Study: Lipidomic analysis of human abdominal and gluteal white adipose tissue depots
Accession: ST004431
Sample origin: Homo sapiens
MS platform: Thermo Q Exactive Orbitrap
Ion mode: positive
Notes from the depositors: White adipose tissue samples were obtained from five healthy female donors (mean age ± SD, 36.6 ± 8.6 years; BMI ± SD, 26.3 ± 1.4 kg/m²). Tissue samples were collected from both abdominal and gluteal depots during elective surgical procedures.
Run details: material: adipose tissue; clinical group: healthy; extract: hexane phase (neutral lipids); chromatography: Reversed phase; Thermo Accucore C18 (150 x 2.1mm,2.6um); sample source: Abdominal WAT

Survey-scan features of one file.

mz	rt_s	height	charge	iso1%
683.523	794	1.9e5	-	-
679.571	794	1.3e5	-	-
378.901	794	6.8e4	-	-
480.842	794	5.8e4	-	-
651.533	797	1.4e5	-	-
480.515	800	1.5e5	-	-
742.621	800	1.2e5	-	-
687.535	802	8.7e5	1	42
666.603	802	7.8e5	1	47
603.534	802	7.7e5	1	40
384.208	802	7.0e5	-	-
711.515	802	6.7e5	1	38
682.578	802	5.9e5	-	-
728.581	802	5.6e5	-	-
729.585	802	4.8e5	-	-
733.538	802	3.6e5	-	-
621.546	802	3.0e5	-	-
596.610	802	2.9e5	-	-
698.593	802	2.6e5	1	36
703.509	802	2.3e5	-	-
703.548	802	2.2e5	-	-
818.189	802	1.9e5	1	76
756.639	802	1.7e5	-	-
905.837	802	1.6e5	-	-
352.246	802	1.3e5	-	-
571.932	802	1.3e5	-	-
779.659	802	9.4e4	-	-
836.770	802	9.0e4	-	-
527.906	802	7.7e4	-	-
372.066	802	7.0e4	-	-
782.651	805	1.1e5	-	-
392.265	805	1.0e5	-	-
537.357	805	7.8e4	-	-
667.528	808	1.6e6	1	41
633.508	808	7.4e5	1	44
702.489	808	3.5e5	-	-
649.481	808	2.9e5	1	37
1007.790	808	1.8e5	-	-
493.351	808	1.7e5	-	-
672.526	808	1.0e5	-	-
783.612	808	9.3e4	-	-
429.261	808	9.2e4	-	-
825.774	808	8.8e4	-	-
560.472	808	8.6e4	-	-
872.773	808	8.2e4	-	-
743.582	808	7.8e4	-	-
257.100	808	7.6e4	-	-
255.160	808	6.6e4	-	-
535.401	808	6.3e4	-	-
661.520	810	1.6e6	1	38
577.519	810	1.5e6	1	39
685.498	810	1.3e6	1	38
313.274	810	1.2e6	1	20
656.562	810	9.3e5	1	50
703.569	810	6.1e5	-	-
698.614	810	5.5e5	-	-
595.531	810	4.9e5	-	-
675.470	810	3.1e5	-	-
521.382	810	3.0e5	1	40
677.494	810	2.7e5	-	-
753.487	810	2.6e5	-	-
529.462	810	2.2e5	-	-
666.568	810	1.9e5	-	-
760.447	810	1.2e5	-	-
803.638	810	1.2e5	-	-
266.173	810	9.9e4	-	-
798.682	813	1.0e5	-	-
313.237	816	9.3e4	-	-
586.542	818	8.3e5	-	-
393.299	818	5.3e5	-	-
607.471	818	3.3e5	-	-
659.481	818	2.6e5	-	-
551.504	818	1.6e5	-	-
442.302	818	1.3e5	-	-
311.257	818	7.7e4	-	-
508.510	824	3.1e5	-	-
996.311	824	2.9e5	-	-
998.311	824	2.3e5	-	-
464.375	824	1.3e5	-	-
785.627	824	1.1e5	-	-
270.280	824	9.1e4	-	-
480.842	824	7.0e4	-	-
450.358	824	6.7e4	-	-
288.254	824	6.7e4	-	-
272.259	826	7.7e5	1	17
780.672	826	3.1e5	1	39
752.640	826	2.3e5	1	55
936.824	826	1.9e5	-	-
806.688	826	1.9e5	1	56
579.584	826	1.5e5	-	-
379.253	826	1.5e5	-	-
637.306	826	1.4e5	-	-
420.319	826	1.3e5	-	-
531.409	826	1.1e5	-	-
533.442	826	1.1e5	-	-
682.364	826	9.8e4	-	-
804.673	826	7.7e4	-	-
330.009	826	7.1e4	-	-
363.172	826	6.5e4	-	-
371.316	829	7.5e5	-	-
626.573	829	2.8e5	-	-
411.399	829	2.5e5	-	-
704.584	829	2.5e5	-	-
428.426	829	2.2e5	-	-
730.599	829	2.0e5	-	-
433.332	829	1.2e5	-	-
375.322	829	8.2e4	-	-
301.293	829	7.6e4	-	-
425.366	829	7.3e4	-	-
265.180	829	7.0e4	-	-
363.253	829	6.9e4	-	-
659.288	829	6.2e4	-	-
725.611	829	5.8e4	-	-
646.615	832	6.1e5	1	45
631.528	832	2.2e5	-	-
832.704	832	2.1e5	1	43
726.625	832	2.0e5	1	42
694.598	832	1.1e5	-	-
906.846	832	7.5e4	-	-
439.873	832	7.1e4	-	-
252.051	832	6.2e4	-	-
437.346	834	3.2e5	-	-
328.012	834	6.8e4	-	-
578.588	837	1.3e6	1	42
600.571	837	4.2e5	1	46
683.603	837	2.8e5	-	-
820.703	837	1.3e5	1	57
605.512	837	1.3e5	-	-
731.578	837	6.9e4	-	-
792.672	840	1.2e6	1	53
797.628	840	1.0e6	1	53
675.497	840	5.7e5	1	47
813.602	840	1.8e5	1	52
317.886	840	8.6e4	-	-
771.612	842	1.6e6	1	54
787.586	842	3.1e5	1	43
269.227	842	1.9e5	-	-
566.551	842	1.6e5	-	-
847.760	842	9.6e4	-	-
857.685	842	9.3e4	-	-
349.061	842	9.1e4	-	-
455.314	842	7.3e4	-	-
727.528	845	4.4e5	-	-
734.629	845	3.4e5	1	53
901.806	845	1.0e5	-	-
429.123	845	6.6e4	-	-
633.507	848	1.2e6	1	42
745.596	848	3.7e5	1	40
642.567	848	2.2e5	-	-
831.667	848	1.2e5	-	-
826.712	848	1.1e5	1	73
493.390	848	8.5e4	-	-
257.136	848	7.3e4	-	-
429.241	850	1.1e6	1	26
740.641	850	5.7e5	1	53
755.654	850	3.2e5	-	-
351.100	850	2.7e5	-	-
579.582	850	2.5e5	-	-
777.638	850	2.5e5	-	-
410.857	850	1.8e5	-	-
761.569	850	1.7e5	-	-
750.625	850	1.1e5	-	-
709.826	850	1.1e5	-	-
457.272	850	1.1e5	-	-
852.730	850	1.0e5	-	-
905.764	850	1.0e5	-	-
725.519	850	9.2e4	-	-
414.183	850	9.1e4	-	-
340.394	850	9.0e4	-	-
558.859	850	8.5e4	-	-
704.008	850	8.4e4	-	-
409.272	850	8.4e4	-	-
495.835	850	7.7e4	-	-
527.906	850	7.6e4	-	-
385.873	850	7.2e4	-	-
701.512	853	1.2e6	1	45
685.437	853	1.0e6	1	40
701.409	853	8.8e5	1	45
732.614	853	4.7e5	1	43
681.421	853	3.2e5	1	57
626.573	853	3.0e5	-	-
437.876	853	2.6e5	-	-
709.514	853	2.4e5	-	-
824.768	853	2.1e5	-	-
573.851	853	1.5e5	-	-
422.327	853	1.4e5	-	-
459.303	853	1.3e5	-	-
372.136	853	1.2e5	-	-
571.462	853	1.2e5	-	-
507.139	853	1.2e5	-	-
317.115	853	1.1e5	-	-
372.167	853	1.0e5	-	-
753.545	853	1.0e5	-	-
259.191	853	1.0e5	-	-
719.855	853	9.6e4	-	-
330.337	853	9.3e4	-	-
561.111	853	8.1e4	-	-
426.842	853	7.8e4	-	-
492.885	853	7.7e4	-	-
315.253	853	7.4e4	-	-
782.688	853	7.4e4	-	-
429.844	853	7.1e4	-	-
395.289	853	7.0e4	-	-
447.905	856	3.5e5	-	-
594.582	856	3.0e5	-	-
737.571	856	2.2e5	1	43
425.135	856	2.1e5	-	-
505.864	856	2.0e5	-	-
311.929	856	1.8e5	-	-
879.820	856	1.4e5	-	-
852.796	856	1.4e5	-	-
546.832	856	1.1e5	-	-
427.847	856	1.1e5	-	-
464.895	856	1.0e5	-	-
396.907	856	9.3e4	-	-
252.997	856	8.6e4	-	-
319.285	856	7.7e4	-	-
259.916	856	7.4e4	-	-
563.822	856	7.3e4	-	-
504.861	856	7.1e4	-	-
479.108	856	6.7e4	-	-
620.598	858	7.8e5	1	41
279.180	858	8.9e4	-	-
760.823	858	7.1e4	-	-
605.512	864	1.0e5	-	-
782.584	867	6.8e5	1	48
765.556	867	4.6e5	1	45
787.539	867	3.9e5	1	50
642.567	867	2.5e5	1	38
260.993	867	2.1e5	-	-
784.645	869	1.4e5	-	-
424.203	869	8.4e4	-	-
930.778	869	6.5e4	-	-
330.009	869	6.3e4	-	-
522.854	872	6.7e4	-	-
456.141	872	6.2e4	-	-
720.615	877	1.9e5	1	53
725.571	877	1.1e5	-	-
261.111	877	9.2e4	-	-
710.593	877	8.6e4	-	-
666.604	880	5.4e5	1	47
668.584	880	4.7e5	1	38
671.560	880	4.2e5	1	48
673.539	880	2.9e5	1	41
615.488	880	7.5e4	-	-
694.599	883	3.6e5	1	46
336.129	883	1.5e5	-	-
393.299	885	5.2e5	1	27
451.231	885	3.2e5	-	-
699.555	885	2.3e5	1	51
787.642	885	9.7e4	-	-
820.704	885	9.0e4	-	-
454.293	885	8.1e4	-	-
378.901	885	7.7e4	-	-
889.691	885	7.1e4	-	-
548.829	885	6.2e4	-	-
441.298	888	3.5e5	-	-
811.642	888	1.2e5	-	-
559.519	888	1.1e5	-	-
884.737	888	7.5e4	-	-
261.093	888	7.2e4	-	-
337.235	888	7.2e4	-	-
328.012	888	7.2e4	-	-
677.513	891	5.7e5	1	53
685.618	891	2.7e5	-	-
508.546	891	2.5e5	-	-
603.535	891	1.2e5	-	-
858.720	891	9.4e4	-	-
552.198	891	9.0e4	-	-
847.760	891	8.7e4	-	-
863.675	891	7.7e4	-	-
455.314	893	7.7e4	-	-
632.635	896	1.2e6	1	52
834.719	896	7.1e5	1	48
638.657	896	6.6e5	1	50
839.674	896	5.9e5	1	55
654.617	896	5.1e5	1	45
744.614	896	2.7e5	1	51
341.305	896	2.1e5	-	-
605.550	896	2.0e5	-	-
758.631	896	1.8e5	1	54
631.555	896	1.7e5	-	-
749.570	896	1.6e5	-	-
763.586	896	1.4e5	-	-
911.727	896	9.3e4	-	-
392.265	896	8.1e4	-	-
634.615	899	3.2e5	-	-
855.647	899	8.0e4	-	-
915.706	899	6.3e4	-	-
813.659	901	5.4e5	1	48
808.704	901	5.3e5	1	53
401.218	901	6.9e4	-	-
718.599	904	1.2e5	-	-
270.280	904	7.0e4	-	-
619.528	907	7.8e5	1	46
614.573	907	3.4e5	-	-
415.106	907	8.7e4	-	-
909.718	907	8.5e4	-	-
860.735	909	6.1e5	1	61
865.690	909	5.6e5	1	59
770.630	909	1.9e5	-	-
311.257	909	8.2e4	-	-
257.100	909	7.0e4	-	-
648.630	912	4.4e5	1	58
878.746	912	1.6e5	1	71
532.883	912	7.4e4	-	-
729.545	915	1.3e6	1	50
755.560	915	6.1e5	1	48
782.687	915	1.2e5	-	-
281.174	915	7.6e4	-	-
760.646	917	1.6e6	1	50
765.601	917	1.0e6	1	46
781.576	917	2.4e5	-	-
930.776	917	1.8e5	1	82
852.729	917	1.1e5	1	79
628.601	920	1.5e6	1	44
778.656	920	1.5e5	1	59
429.261	920	8.8e4	-	-
452.235	920	7.9e4	-	-
317.886	920	7.8e4	-	-
794.687	923	3.7e5	1	53
409.332	923	2.8e5	-	-
537.572	923	1.9e5	-	-
383.316	923	1.4e5	-	-
754.655	923	1.4e5	-	-
550.417	923	9.7e4	-	-
750.626	923	8.2e4	-	-
558.858	923	7.9e4	-	-
799.642	925	2.9e5	1	55
807.591	925	2.6e5	1	49
904.761	925	2.2e5	1	66
939.761	925	1.6e5	-	-
815.617	925	1.5e5	-	-
934.808	925	1.4e5	-	-
505.391	925	8.5e4	-	-
495.835	925	8.4e4	-	-
651.336	925	8.3e4	-	-
647.385	925	6.9e4	-	-
786.661	928	1.5e6	1	56
791.617	928	9.3e5	1	52
768.671	928	2.1e5	1	61
773.626	928	1.8e5	-	-
417.346	928	1.1e5	-	-
770.852	928	7.0e4	-	-
670.599	931	5.2e5	-	-
841.633	931	9.9e4	-	-
911.731	931	8.4e4	-	-
396.907	931	7.4e4	-	-
661.539	933	1.6e6	1	47
891.706	933	6.3e5	1	61
675.555	933	3.4e5	1	45
782.582	933	2.3e5	-	-
729.618	933	1.6e5	-	-
836.678	933	1.3e5	-	-
784.645	936	4.2e5	1	45
789.601	936	3.1e5	1	46
909.794	936	1.0e5	-	-
648.630	939	1.1e6	1	44
622.615	939	8.5e5	1	47
644.597	939	6.9e5	1	43
269.227	939	3.5e5	-	-
415.273	939	1.6e5	-	-
513.420	939	7.7e4	-	-
424.203	939	7.4e4	-	-
335.126	941	7.5e5	-	-
342.869	941	1.0e5	-	-
469.394	941	9.6e4	-	-
349.061	941	9.4e4	-	-
301.141	944	9.4e5	1	19
722.630	944	9.1e5	1	50
812.678	944	8.9e5	1	57
817.633	944	5.7e5	-	-
727.586	944	5.7e5	1	52
299.110	944	2.3e5	-	-
833.607	944	1.6e5	1	56
819.641	944	1.2e5	-	-
391.108	944	8.6e4	-	-
536.439	947	6.1e5	1	42
369.888	947	1.7e5	-	-
743.560	947	1.1e5	-	-
455.314	947	8.3e4	-	-
379.917	949	2.8e5	-	-
810.663	949	2.5e5	-	-
815.618	949	2.2e5	-	-
385.154	949	8.8e4	-	-
571.932	949	8.5e4	-	-
696.615	952	1.1e6	1	46
701.570	952	7.3e5	1	44
717.543	952	1.2e5	-	-
628.500	957	8.6e4	-	-
614.819	957	8.3e4	-	-
620.635	960	9.5e5	1	46
912.767	960	5.9e5	1	57
810.718	960	4.8e5	1	62
917.722	960	4.5e5	1	66
815.672	960	3.9e5	1	55
488.873	960	3.4e5	-	-
642.617	960	3.2e5	-	-
515.893	960	2.5e5	-	-
634.877	960	2.0e5	-	-
